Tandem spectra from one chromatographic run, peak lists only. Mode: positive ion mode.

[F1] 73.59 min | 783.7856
Mass | Int.
:-: | :-:
184.0568 | 4434
185.0810 | 616
600.5609 | 565
603.5562 | 959
723.6589 | 965
724.6566 | 4915
725.5194 | 584
765.7672 | 1348
766.7338 | 611
783.7908 | 10000

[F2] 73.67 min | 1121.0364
Mass | Int.
:-: | :-:
707.6733 | 1569
797.1548 | 1657
1004.8590 | 3391
1065.2665 | 1859
1075.3167 | 2665
1085.3779 | 2989
1086.5659 | 2694
1093.1552 | 1372
1102.3395 | 1971
1103.1865 | 10000

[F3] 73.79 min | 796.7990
Mass | Int.
:-: | :-:
326.3158 | 2026
354.4125 | 3069
381.4282 | 2239
452.4802 | 2961
466.5365 | 2729
481.5204 | 3757
508.5083 | 2013
509.4820 | 2390
655.7456 | 10000
779.7231 | 3665

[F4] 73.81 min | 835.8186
Mass | Int.
:-: | :-:
184.0679 | 10000
467.3937 | 2778
602.3788 | 2926
636.7518 | 3364
651.7209 | 4024
656.0120 | 4278
717.5626 | 2721
799.7500 | 2812
817.5814 | 4906
818.8466 | 2764

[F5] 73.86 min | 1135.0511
Mass | Int.
:-: | :-:
721.7620 | 7896
918.9258 | 6144
963.0156 | 9830
1023.3723 | 8659
1029.8357 | 8081
1078.9763 | 8222
1095.1615 | 5596
1102.3379 | 6326
1105.2588 | 8348
1117.3865 | 10000

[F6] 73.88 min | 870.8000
Mass | Int.
:-: | :-:
451.5154 | 2030
457.4210 | 3405
513.7585 | 2123
729.5312 | 1952
785.6929 | 2358
811.2457 | 5036
812.0118 | 2253
834.9009 | 1716
852.1726 | 1786
852.8436 | 10000

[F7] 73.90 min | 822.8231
Mass | Int.
:-: | :-:
522.6871 | 5515
606.6732 | 7891
617.3723 | 7119
643.4553 | 4990
699.7396 | 7580
740.9656 | 6983
763.7415 | 8746
764.7094 | 7177
796.0289 | 8246
806.3809 | 10000

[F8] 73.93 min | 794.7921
Mass | Int.
:-: | :-:
297.3058 | 5709
325.3459 | 2985
353.4010 | 3552
479.5076 | 4131
507.6072 | 5275
614.5096 | 8909
632.7856 | 2623
653.7377 | 10000
767.8776 | 2630
769.8381 | 4221

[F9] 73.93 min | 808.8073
Mass | Int.
:-: | :-:
184.0727 | 10000
185.0757 | 1017
449.0214 | 420

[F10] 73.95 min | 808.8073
Mass | Int.
:-: | :-:
184.1408 | 3552
367.4311 | 2231
423.4497 | 4011
424.4399 | 6924
451.4914 | 2493
452.4899 | 10000
479.5217 | 2158
750.6719 | 2588
791.9183 | 2993
792.7964 | 2832

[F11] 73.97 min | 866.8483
Mass | Int.
:-: | :-:
219.1024 | 1492
566.6691 | 1465
683.4977 | 6194
783.0796 | 2363
807.0532 | 4910
807.8173 | 6101
811.0747 | 1445
838.3875 | 1397
848.7600 | 10000
858.6968 | 1473

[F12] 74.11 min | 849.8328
Mass | Int.
:-: | :-:
362.2803 | 1454
405.8175 | 1945
411.4074 | 1497
431.3386 | 1404
481.4409 | 1400
623.7371 | 1230
633.6552 | 1315
807.7026 | 1454
831.8531 | 10000
832.4736 | 2839

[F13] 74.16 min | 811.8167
Mass | Int.
:-: | :-:
184.0603 | 10000
185.1147 | 1884
481.5386 | 968
630.7900 | 1004
631.6686 | 4548
649.7037 | 1814
752.6564 | 3945
793.7277 | 1986
794.5577 | 3262
811.8229 | 9624

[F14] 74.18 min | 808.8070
Mass | Int.
:-: | :-:
184.0242 | 6860
339.3223 | 3127
423.6800 | 3052
451.5407 | 1698
479.4625 | 10000
493.7949 | 2554
507.5240 | 5078
535.4954 | 3757
790.5786 | 1788
791.6498 | 1516

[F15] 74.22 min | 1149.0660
Mass | Int.
:-: | :-:
707.6649 | 1521
735.8564 | 1105
792.0247 | 1583
817.7921 | 1329
1005.2720 | 1697
1014.4603 | 1273
1052.1656 | 1334
1103.2396 | 1674
1130.1385 | 1987
1131.2993 | 10000

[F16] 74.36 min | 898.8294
Mass | Int.
:-: | :-:
423.5100 | 4485
429.4114 | 1749
451.5391 | 6665
457.4313 | 6055
485.5046 | 10000
513.5168 | 5752
757.5673 | 2766
880.0913 | 1998
881.0897 | 4246
881.7550 | 2795

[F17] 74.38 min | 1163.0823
Mass | Int.
:-: | :-:
356.3616 | 3748
451.4512 | 2397
635.6757 | 2910
749.8981 | 4366
757.9264 | 1982
777.8746 | 2018
805.5840 | 1981
1102.9833 | 2352
1105.1852 | 2629
1145.2469 | 10000

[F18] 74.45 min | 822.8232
Mass | Int.
:-: | :-:
353.3071 | 6494
367.3576 | 2981
381.2675 | 3200
409.4374 | 4294
423.5056 | 3227
451.4408 | 6808
479.5594 | 8091
507.6575 | 10000
521.6218 | 6375
804.6376 | 3560

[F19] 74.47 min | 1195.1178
Mass | Int.
:-: | :-:
503.7612 | 3812
543.6874 | 1691
664.6378 | 2217
755.8391 | 3772
1133.6370 | 5258
1146.4414 | 3160
1149.8116 | 2341
1161.3931 | 2496
1177.3221 | 8661
1178.2974 | 10000

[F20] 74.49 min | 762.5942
Mass | Int.
:-: | :-:
183.9792 | 10000
184.9970 | 803
577.6071 | 437
744.5098 | 629
745.8364 | 1157

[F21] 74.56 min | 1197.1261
Mass | Int.
:-: | :-:
803.7321 | 5452
873.8463 | 2578
896.1106 | 4114
923.7939 | 4382
1011.1456 | 7126
1119.2192 | 2914
1143.2971 | 2533
1150.4578 | 2814
1179.0057 | 5133
1180.2513 | 10000

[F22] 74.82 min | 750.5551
Mass | Int.
:-: | :-:
361.2929 | 2610
364.2799 | 3486
365.1712 | 2231
386.2839 | 1360
387.2832 | 1555
390.3032 | 10000
609.5253 | 9736
707.6132 | 1393
732.6572 | 5005
733.6085 | 1986

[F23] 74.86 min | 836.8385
Mass | Int.
:-: | :-:
184.0726 | 10000
185.0762 | 1096
356.3799 | 401
587.3667 | 402

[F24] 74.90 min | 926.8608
Mass | Int.
:-: | :-:
423.4128 | 6162
451.5370 | 6162
457.3762 | 2808
479.5621 | 8657
485.4345 | 7510
507.5254 | 2971
513.5119 | 9487
541.5759 | 10000
782.8243 | 1771
909.1365 | 2040

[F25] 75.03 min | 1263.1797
Mass | Int.
:-: | :-:
434.4628 | 705
531.1619 | 687
819.2383 | 798
834.9227 | 717
955.0382 | 1279
1055.2085 | 916
1131.3396 | 808
1177.0131 | 710
1246.1595 | 1309
1247.3019 | 10000

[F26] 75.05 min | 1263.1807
Mass | Int.
:-: | :-:
611.0188 | 3481
1005.7849 | 3066
1163.1572 | 4698
1166.3444 | 2453
1203.2535 | 2154
1204.4910 | 3407
1227.3945 | 2503
1233.7402 | 5804
1245.3163 | 10000
1246.2220 | 2992

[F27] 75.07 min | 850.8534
Mass | Int.
:-: | :-:
353.3582 | 2927
381.4122 | 4780
382.4583 | 3303
494.4761 | 3130
507.5840 | 5498
508.6562 | 10000
535.8407 | 3586
536.6310 | 5146
792.0103 | 2529
833.6840 | 2676

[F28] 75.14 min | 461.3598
Mass | Int.
:-: | :-:
84.9691 | 1722
141.1020 | 4592
289.1631 | 10000
303.2495 | 5278
307.0684 | 1974
321.1792 | 1639
387.3008 | 1661
401.1884 | 2766
405.2903 | 1433
443.4772 | 9321

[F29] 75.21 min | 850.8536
Mass | Int.
:-: | :-:
353.3029 | 6529
381.4129 | 7243
479.7732 | 5935
507.5632 | 5025
535.6212 | 5542
551.5668 | 9662
577.5371 | 8022
792.7555 | 10000
832.5671 | 4785
833.4905 | 5989

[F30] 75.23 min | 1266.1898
Mass | Int.
:-: | :-:
504.4948 | 1702
552.3976 | 1202
836.6807 | 1559
980.2738 | 1304
1059.8970 | 1300
1178.2574 | 1241
1182.1663 | 3582
1205.9435 | 1681
1248.2947 | 2441
1266.2052 | 10000

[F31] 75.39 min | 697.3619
Mass | Int.
:-: | :-:
305.3751 | 1702
311.3154 | 1997
323.3742 | 10000
340.1092 | 1270
599.6375 | 3782
609.5231 | 623
636.5669 | 595
678.8738 | 1378
679.6570 | 3237
680.3691 | 9399

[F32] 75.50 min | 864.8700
Mass | Int.
:-: | :-:
368.3732 | 3274
395.4258 | 4678
480.4715 | 2305
507.5132 | 2993
508.5760 | 8862
536.4860 | 10000
564.5671 | 3105
683.4911 | 2930
807.3123 | 3530
848.1233 | 4800

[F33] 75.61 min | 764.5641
Mass | Int.
:-: | :-:
91.0541 | 430
95.0852 | 464
102.1274 | 1201
184.0727 | 10000
185.0763 | 2438
186.0771 | 1166
623.5010 | 3318

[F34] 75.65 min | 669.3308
Mass | Int.
:-: | :-:
277.2116 | 1208
283.3208 | 880
295.3269 | 10000
311.3190 | 1733
340.0779 | 3113
609.4741 | 771
611.4796 | 860
613.4146 | 905
651.4218 | 5181
652.3750 | 9072

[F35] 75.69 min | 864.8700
Mass | Int.
:-: | :-:
456.1051 | 1821
486.1237 | 1904
558.4544 | 2123
591.7103 | 1668
599.5442 | 1560
679.5939 | 1514
754.9338 | 1889
782.7073 | 10000
791.6207 | 2019
847.7748 | 3704

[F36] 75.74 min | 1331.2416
Mass | Int.
:-: | :-:
353.3682 | 425
1091.0930 | 447
1122.9985 | 405
1233.0737 | 538
1314.3250 | 1076
1315.2600 | 10000

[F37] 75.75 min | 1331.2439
Mass | Int.
:-: | :-:
507.5045 | 3954
679.8076 | 3986
917.8669 | 2786
1244.5699 | 3706
1245.1782 | 4731
1260.1345 | 3834
1287.2937 | 7528
1303.2726 | 5516
1313.5750 | 9591
1314.2776 | 10000

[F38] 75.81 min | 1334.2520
Mass | Int.
:-: | :-:
637.8280 | 1510
782.9946 | 1183
786.6936 | 1229
1153.1210 | 1206
1274.3666 | 1869
1286.5404 | 1712
1299.4397 | 1302
1315.7124 | 1182
1316.7960 | 4157
1317.4125 | 10000

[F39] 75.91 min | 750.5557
Mass | Int.
:-: | :-:
361.3306 | 2186
364.2403 | 3401
365.3410 | 4141
366.3086 | 2177
386.2445 | 1558
387.3128 | 1345
390.2780 | 9106
609.6079 | 10000
732.6658 | 4490
733.8324 | 1357

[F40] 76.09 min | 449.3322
Mass | Int.
:-: | :-:
141.0907 | 2810
142.0972 | 2842
143.1030 | 2785
289.3030 | 1852
290.1404 | 2223
291.1743 | 5892
309.2013 | 2921
403.6923 | 2318
431.3016 | 10000
432.2025 | 1562

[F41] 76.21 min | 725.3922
Mass | Int.
:-: | :-:
333.2948 | 3018
351.2909 | 7993
361.3190 | 3198
362.2305 | 2361
364.2801 | 9600
365.2867 | 4763
627.5756 | 10000
681.5056 | 2489
707.4794 | 8154
708.4734 | 7480

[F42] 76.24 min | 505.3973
Mass | Int.
:-: | :-:
319.3038 | 791
403.4719 | 1314
416.7343 | 1152
446.4024 | 892
447.3947 | 2150
469.5032 | 2470
478.3504 | 1569
487.4814 | 10000
488.3870 | 3128
496.6001 | 1769

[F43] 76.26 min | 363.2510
Mass | Int.
:-: | :-:
99.0771 | 2455
148.9589 | 2346
195.1643 | 481
245.7711 | 448
247.0482 | 10000
265.1695 | 2181
303.0318 | 732
345.3632 | 3220
346.2984 | 714

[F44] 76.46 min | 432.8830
Mass | Int.
:-: | :-:
208.8350 | 817
210.9791 | 808
318.9031 | 1404
320.8647 | 10000
322.8703 | 7847
415.3242 | 1069

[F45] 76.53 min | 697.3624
Mass | Int.
:-: | :-:
305.3727 | 775
311.3232 | 2332
323.3167 | 4089
340.0110 | 2325
573.6467 | 528
577.5923 | 2356
599.6046 | 7163
637.4389 | 684
679.0184 | 3164
680.1603 | 10000

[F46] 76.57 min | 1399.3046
Mass | Int.
:-: | :-:
381.3811 | 699
463.5615 | 856
817.9410 | 614
819.0751 | 825
954.9740 | 612
987.1028 | 609
1109.2218 | 632
1382.6576 | 1087
1383.4519 | 10000
1384.7111 | 902

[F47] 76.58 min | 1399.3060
Mass | Int.
:-: | :-:
937.7848 | 7476
1027.9620 | 5975
1187.4469 | 4591
1192.0559 | 8986
1339.4490 | 9725
1344.7650 | 10000
1348.6307 | 9458
1364.8601 | 8200
1381.3352 | 7551
1382.5084 | 7166

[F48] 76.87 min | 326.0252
Mass | Int.
:-: | :-:
223.9774 | 403
224.9782 | 3240
266.0049 | 4143
266.9889 | 10000

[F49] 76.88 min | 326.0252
Mass | Int.
:-: | :-:
183.0915 | 815
265.9968 | 10000
267.0069 | 4224
280.2877 | 504
281.3036 | 585
290.8988 | 1796
308.2793 | 5811
309.1499 | 1372

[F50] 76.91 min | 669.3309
Mass | Int.
:-: | :-:
283.3454 | 3484
295.3487 | 10000
311.3480 | 2969
312.3753 | 1538
340.0841 | 2678
571.7295 | 815
609.4487 | 1038
611.0997 | 929
651.1705 | 8745
652.3638 | 9048

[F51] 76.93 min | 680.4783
Mass | Int.
:-: | :-:
318.1421 | 456
450.5508 | 473
539.8596 | 551
620.4455 | 455
624.5295 | 3574
635.0345 | 557
644.5403 | 660
662.5497 | 10000
663.5048 | 3000
671.4570 | 616

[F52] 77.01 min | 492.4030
Mass | Int.
:-: | :-:
432.3033 | 449
447.2867 | 10000
474.3697 | 862
475.3622 | 1023

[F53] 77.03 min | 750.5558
Mass | Int.
:-: | :-:
361.3387 | 2465
364.2311 | 4614
365.3126 | 3984
366.2264 | 2311
386.3239 | 1910
387.3246 | 1520
390.2961 | 10000
609.5061 | 9370
732.6013 | 3547
733.7953 | 1045

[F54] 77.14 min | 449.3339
Mass | Int.
:-: | :-:
141.1542 | 2500
289.2920 | 2038
290.2696 | 4304
291.2177 | 2879
308.2040 | 1597
389.3184 | 1932
407.4787 | 1916
413.3725 | 2202
431.3199 | 10000
432.2646 | 3230

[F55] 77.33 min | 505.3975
Mass | Int.
:-: | :-:
195.1504 | 834
417.4789 | 1409
423.0841 | 827
445.3905 | 756
447.3200 | 1882
448.2217 | 783
469.3839 | 823
478.2044 | 872
487.4577 | 10000
488.3673 | 3506

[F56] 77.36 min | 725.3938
Mass | Int.
:-: | :-:
339.9565 | 1792
351.3900 | 5586
361.2472 | 2705
364.2548 | 5894
365.3727 | 3198
627.5786 | 10000
681.5028 | 1907
706.8184 | 1898
707.5874 | 3179
708.3618 | 2290

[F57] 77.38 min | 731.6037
Mass | Int.
:-: | :-:
183.9589 | 10000
340.2127 | 563
392.3147 | 1110
393.3168 | 1534
713.6157 | 4031
714.6862 | 432

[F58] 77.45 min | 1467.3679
Mass | Int.
:-: | :-:
360.1865 | 977
483.4999 | 1548
955.2178 | 1125
960.1315 | 1693
1015.0560 | 952
1163.4135 | 904
1260.0569 | 1118
1295.4866 | 1072
1368.5029 | 857
1451.3271 | 10000

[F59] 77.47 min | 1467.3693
Mass | Int.
:-: | :-:
707.5722 | 4871
834.1990 | 8374
891.6248 | 4563
1076.1211 | 6762
1395.5966 | 4851
1397.6766 | 6562
1424.4409 | 5501
1438.1256 | 10000
1449.2954 | 9566
1450.5514 | 7202

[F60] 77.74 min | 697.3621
Mass | Int.
:-: | :-:
305.3340 | 1036
311.2820 | 4028
323.3150 | 7217
340.0299 | 1713
577.5137 | 892
599.5025 | 10000
636.8840 | 753
637.4907 | 919
679.7780 | 5596
680.4827 | 5073

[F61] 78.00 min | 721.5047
Mass | Int.
:-: | :-:
93.1062 | 530
122.9123 | 449
184.0727 | 10000
185.0764 | 1057
354.7759 | 504
390.7273 | 483
488.0250 | 477
567.0353 | 503
608.1368 | 472
687.8127 | 459

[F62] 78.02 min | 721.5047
Mass | Int.
:-: | :-:
184.0659 | 3508
533.2661 | 1287
578.8395 | 2356
580.5191 | 10000
606.7589 | 1326
623.6250 | 4290
661.4801 | 1974
663.3824 | 1706
703.5739 | 8635
704.6489 | 4898

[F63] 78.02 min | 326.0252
Mass | Int.
:-: | :-:
223.9773 | 817
224.9780 | 6860
233.0357 | 532
266.0047 | 3823
266.9887 | 10000

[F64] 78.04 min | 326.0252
Mass | Int.
:-: | :-:
123.1433 | 543
240.8654 | 529
253.2145 | 491
265.1019 | 751
265.9805 | 10000
267.1325 | 4202
268.2855 | 517
307.2986 | 560
308.2350 | 2686
309.1971 | 1263

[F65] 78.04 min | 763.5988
Mass | Int.
:-: | :-:
95.0852 | 491
102.1275 | 901
109.1010 | 406
131.0853 | 411
184.0728 | 10000
185.0764 | 2551
186.0769 | 1205
623.5007 | 4836

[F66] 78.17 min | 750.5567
Mass | Int.
:-: | :-:
361.3191 | 1978
364.2723 | 4800
365.2472 | 3440
366.3298 | 2576
386.2165 | 1299
387.3275 | 1669
390.3104 | 9985
609.6024 | 10000
707.6234 | 3035
732.7308 | 4624

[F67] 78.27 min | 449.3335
Mass | Int.
:-: | :-:
141.1837 | 1636
290.2212 | 1850
291.2210 | 2760
338.9950 | 1058
365.0284 | 1467
389.2759 | 2686
390.9116 | 1475
413.3998 | 1146
431.2780 | 10000
432.3413 | 3667

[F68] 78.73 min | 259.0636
Mass | Int.
:-: | :-:
90.1126 | 1785
184.1826 | 1752
213.1210 | 5531
215.9581 | 4325
217.0523 | 6569
224.1421 | 1604
231.1352 | 2730
240.0872 | 2671
241.1147 | 10000
242.1835 | 3621

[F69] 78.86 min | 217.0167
Mass | Int.
:-: | :-:
107.1196 | 1096
129.0783 | 1427
155.0398 | 7017
157.1526 | 9478
171.0845 | 1470
173.1675 | 7451
175.1339 | 2052
181.1109 | 895
199.1334 | 10000
199.8836 | 790

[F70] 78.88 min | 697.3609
Mass | Int.
:-: | :-:
311.2298 | 2456
312.2449 | 1248
323.3121 | 2432
340.0199 | 833
525.4460 | 440
577.6141 | 1133
599.5148 | 10000
637.4864 | 533
679.3876 | 2272
680.4047 | 3604

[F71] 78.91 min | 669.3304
Mass | Int.
:-: | :-:
295.2844 | 8053
311.1736 | 1621
312.1681 | 1482
423.3238 | 1369
608.8710 | 1753
609.6799 | 1263
611.0899 | 3499
650.9536 | 3366
652.1877 | 10000
653.6459 | 1122

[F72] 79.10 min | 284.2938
Mass | Int.
:-: | :-:
248.2433 | 5498
249.2293 | 1312
266.2717 | 10000
267.3285 | 1982

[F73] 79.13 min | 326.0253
Mass | Int.
:-: | :-:
223.9774 | 445
224.9782 | 3101
266.0049 | 4067
266.9889 | 10000

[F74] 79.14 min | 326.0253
Mass | Int.
:-: | :-:
197.1258 | 543
265.2737 | 401
265.9474 | 10000
267.0619 | 3196
280.1511 | 543
281.2420 | 417
307.2459 | 1193
308.2810 | 3262
309.2494 | 738

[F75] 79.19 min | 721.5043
Mass | Int.
:-: | :-:
184.0484 | 5790
531.4959 | 2495
580.6005 | 8122
623.6077 | 6275
633.4924 | 2436
661.5936 | 9970
663.3663 | 3755
702.5643 | 3898
703.5968 | 10000
704.5503 | 2860

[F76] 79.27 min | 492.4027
Mass | Int.
:-: | :-:
432.3439 | 581
446.3473 | 474
447.3380 | 10000
474.2875 | 1746
475.2758 | 579

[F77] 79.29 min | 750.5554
Mass | Int.
:-: | :-:
361.3364 | 2354
364.2504 | 4084
365.2572 | 3354
366.1434 | 1801
386.3079 | 1146
390.2356 | 9160
609.5305 | 10000
707.5287 | 1858
731.9396 | 911
732.6841 | 3594

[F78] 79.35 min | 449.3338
Mass | Int.
:-: | :-:
106.8666 | 7736
109.1006 | 6216
123.1153 | 6435
149.0226 | 9175
150.0258 | 10000
162.0913 | 5936
221.1947 | 6731
234.7606 | 6370
254.1530 | 5765
396.0323 | 5653

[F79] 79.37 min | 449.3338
Mass | Int.
:-: | :-:
141.0577 | 1299
289.3095 | 1086
290.2636 | 2591
291.2017 | 2739
361.3705 | 1206
389.3867 | 2635
403.3506 | 922
407.3442 | 1470
431.4131 | 10000
432.3766 | 1728

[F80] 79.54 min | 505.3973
Mass | Int.
:-: | :-:
417.3285 | 1307
420.3980 | 1141
431.4357 | 1167
445.3227 | 4060
446.2359 | 1327
447.2074 | 1457
449.3693 | 924
487.4736 | 10000
488.3665 | 2437
496.8934 | 959

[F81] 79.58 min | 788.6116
Mass | Int.
:-: | :-:
183.9861 | 10000
647.5607 | 1362
744.8055 | 464
745.5558 | 1909
770.7612 | 994

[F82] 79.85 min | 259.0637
Mass | Int.
:-: | :-:
122.9809 | 3060
149.1497 | 2605
175.1421 | 7696
177.1920 | 4501
190.9406 | 3078
199.1304 | 2905
215.2688 | 2327
217.1815 | 9809
240.1914 | 3226
241.1278 | 10000

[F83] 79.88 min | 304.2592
Mass | Int.
:-: | :-:
183.0136 | 1583
193.0057 | 1302
244.1162 | 1685
248.1808 | 1027
260.1616 | 1155
269.1548 | 1511
272.0609 | 1160
286.2578 | 10000
287.1882 | 7881
304.2624 | 9756

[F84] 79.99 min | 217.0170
Mass | Int.
:-: | :-:
99.1030 | 1266
133.0021 | 1349
135.0938 | 1440
155.1165 | 9268
157.0728 | 3538
158.0437 | 3433
173.1196 | 4727
175.0692 | 1273
199.1328 | 10000
200.1534 | 2206

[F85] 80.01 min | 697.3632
Mass | Int.
:-: | :-:
305.1647 | 592
311.2880 | 1333
323.3452 | 1674
339.9760 | 815
577.5681 | 1072
599.5387 | 10000
612.0236 | 652
637.5823 | 532
678.8085 | 703
680.2161 | 2455

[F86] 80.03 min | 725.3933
Mass | Int.
:-: | :-:
351.4157 | 3516
364.2122 | 2571
365.3154 | 1625
626.5081 | 1087
627.6446 | 10000
681.5498 | 2164
682.5076 | 1261
706.7405 | 1176
707.7039 | 1175
708.5211 | 1592

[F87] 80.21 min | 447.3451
Mass | Int.
:-: | :-:
99.1088 | 909
141.0587 | 6162
289.0730 | 10000
307.2365 | 2974
429.4516 | 902

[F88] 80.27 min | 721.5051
Mass | Int.
:-: | :-:
184.0510 | 4833
465.4808 | 1620
580.5779 | 7343
623.6124 | 3957
632.5747 | 1699
661.4358 | 8298
663.2544 | 1927
685.8995 | 2494
703.5579 | 10000
704.4329 | 4018

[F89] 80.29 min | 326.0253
Mass | Int.
:-: | :-:
212.1967 | 558
263.2031 | 503
266.0056 | 10000
267.0190 | 4500
279.2431 | 522
284.2518 | 1057
290.3170 | 1190
307.2408 | 815
308.3418 | 1722
309.2847 | 858

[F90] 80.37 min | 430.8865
Mass | Int.
:-: | :-:
208.9023 | 1085
210.9691 | 667
311.2867 | 448
318.9206 | 5591
320.8964 | 10000

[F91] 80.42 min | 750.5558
Mass | Int.
:-: | :-:
361.2740 | 1941
364.2548 | 3687
365.3483 | 5039
366.2785 | 1460
386.3104 | 2190
390.2427 | 10000
609.5928 | 9277
652.6483 | 2290
707.5309 | 5020
732.6361 | 2671

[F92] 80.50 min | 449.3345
Mass | Int.
:-: | :-:
141.1245 | 793
290.1766 | 1069
291.1862 | 1218
361.3358 | 700
389.1907 | 1115
391.2526 | 603
407.2624 | 737
431.4054 | 6543
432.4759 | 1046
449.3371 | 10000

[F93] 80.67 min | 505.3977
Mass | Int.
:-: | :-:
197.1270 | 1334
277.2546 | 1078
387.4451 | 861
403.3753 | 986
417.2917 | 2292
421.1807 | 1096
445.3680 | 1030
447.2688 | 1641
487.4753 | 10000
488.4044 | 2358

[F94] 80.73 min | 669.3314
Mass | Int.
:-: | :-:
283.2596 | 4356
295.2846 | 4334
311.3502 | 4695
312.3780 | 2549
571.5283 | 3845
609.4415 | 3755
611.2012 | 4215
650.7241 | 4941
651.5748 | 10000
652.4094 | 5816

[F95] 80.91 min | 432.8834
Mass | Int.
:-: | :-:
208.9802 | 690
210.9800 | 1068
318.9329 | 1312
320.9215 | 10000
322.9109 | 7144
415.3568 | 659

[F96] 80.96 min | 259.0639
Mass | Int.
:-: | :-:
167.2103 | 1589
198.2075 | 1628
199.1791 | 3590
200.0434 | 4059
213.1369 | 4278
215.2606 | 2865
217.1488 | 4845
241.2141 | 10000
242.1721 | 2953
259.0608 | 5731

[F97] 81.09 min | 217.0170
Mass | Int.
:-: | :-:
111.0926 | 1236
129.1034 | 1354
132.9867 | 880
147.0537 | 2129
154.9843 | 4478
157.0762 | 10000
157.8351 | 1283
173.0310 | 5918
175.0866 | 865
199.1592 | 6807

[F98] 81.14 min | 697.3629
Mass | Int.
:-: | :-:
311.3549 | 1337
323.3907 | 1407
573.4708 | 485
577.6426 | 1104
599.5811 | 10000
615.1823 | 591
637.5125 | 817
679.4941 | 1661
680.4171 | 1669

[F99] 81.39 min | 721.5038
Mass | Int.
:-: | :-:
184.0352 | 5766
580.5360 | 6732
591.4728 | 2579
606.7486 | 2819
623.5421 | 8491
633.5094 | 2892
636.3033 | 2781
661.2894 | 10000
662.4574 | 4796
703.7642 | 5808

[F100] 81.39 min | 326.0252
Mass | Int.
:-: | :-:
223.9776 | 878
224.9783 | 6958
233.0356 | 586
266.0051 | 3628
266.9890 | 10000

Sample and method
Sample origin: Mus musculus
Acquired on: LTQ Orbitrap Velos
Time: 1 days
Method: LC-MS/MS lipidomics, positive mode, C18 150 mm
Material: brain cortex
Treatment: West Nile virus E218A mutant
Strain: C57BL/6J
Extract: MPLEx chloroform/methanol, lipid phase
Title: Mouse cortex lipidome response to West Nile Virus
